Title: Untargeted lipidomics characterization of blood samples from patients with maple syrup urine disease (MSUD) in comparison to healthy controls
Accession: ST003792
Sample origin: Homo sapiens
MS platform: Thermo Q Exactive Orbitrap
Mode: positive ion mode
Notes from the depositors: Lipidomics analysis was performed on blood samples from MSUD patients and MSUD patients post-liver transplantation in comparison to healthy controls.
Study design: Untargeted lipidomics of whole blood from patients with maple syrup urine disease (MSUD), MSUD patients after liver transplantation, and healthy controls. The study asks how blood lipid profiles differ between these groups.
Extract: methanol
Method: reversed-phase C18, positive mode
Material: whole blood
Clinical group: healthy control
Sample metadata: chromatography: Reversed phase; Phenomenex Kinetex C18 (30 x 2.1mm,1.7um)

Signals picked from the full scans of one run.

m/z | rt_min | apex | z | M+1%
548.3009 | 1.71 | 1.8e5 | - | -
531.2740 | 1.71 | 1.6e5 | - | -
628.4992 | 1.71 | 1.6e5 | 1 | 37
333.3000 | 1.71 | 8.3e4 | - | -
402.3216 | 1.71 | 4.2e4 | - | -
369.2994 | 1.71 | 3.7e4 | - | -
263.1340 | 1.71 | 3.2e4 | - | -
391.3532 | 1.71 | 2.9e4 | - | -
900.5236 | 1.71 | 2.7e4 | - | -
420.4050 | 1.71 | 2.2e4 | - | -
472.3998 | 1.71 | 1.8e4 | - | -
496.3762 | 1.73 | 8.9e4 | - | -
151.0966 | 1.73 | 4.1e4 | - | -
902.5384 | 1.73 | 3.8e4 | - | -
139.0866 | 1.73 | 1.5e4 | - | -
540.4473 | 1.75 | 2.1e5 | 1 | 40
584.4733 | 1.75 | 2.1e5 | 1 | 39
300.2898 | 1.75 | 9.7e4 | - | -
420.3321 | 1.75 | 9.6e4 | 1 | 24
140.0683 | 1.75 | 8.4e4 | - | -
564.3666 | 1.75 | 7.6e4 | - | -
676.4541 | 1.75 | 7.0e4 | - | -
371.2559 | 1.75 | 4.8e4 | - | -
335.1256 | 1.75 | 4.2e4 | - | -
227.2006 | 1.75 | 3.8e4 | - | -
870.5477 | 1.75 | 3.3e4 | - | -
171.1382 | 1.75 | 3.2e4 | - | -
337.1046 | 1.75 | 3.2e4 | - | -
302.1963 | 1.75 | 3.1e4 | - | -
409.2926 | 1.75 | 3.0e4 | - | -
351.3299 | 1.75 | 3.0e4 | - | -
399.3260 | 1.75 | 2.8e4 | - | -
698.2549 | 1.75 | 2.7e4 | - | -
239.1643 | 1.75 | 2.7e4 | - | -
387.3106 | 1.75 | 2.7e4 | - | -
209.1175 | 1.75 | 2.4e4 | - | -
155.1067 | 1.75 | 2.2e4 | - | -
219.1746 | 1.75 | 2.2e4 | - | -
181.1337 | 1.75 | 2.1e4 | - | -
290.1597 | 1.75 | 2.0e4 | - | -
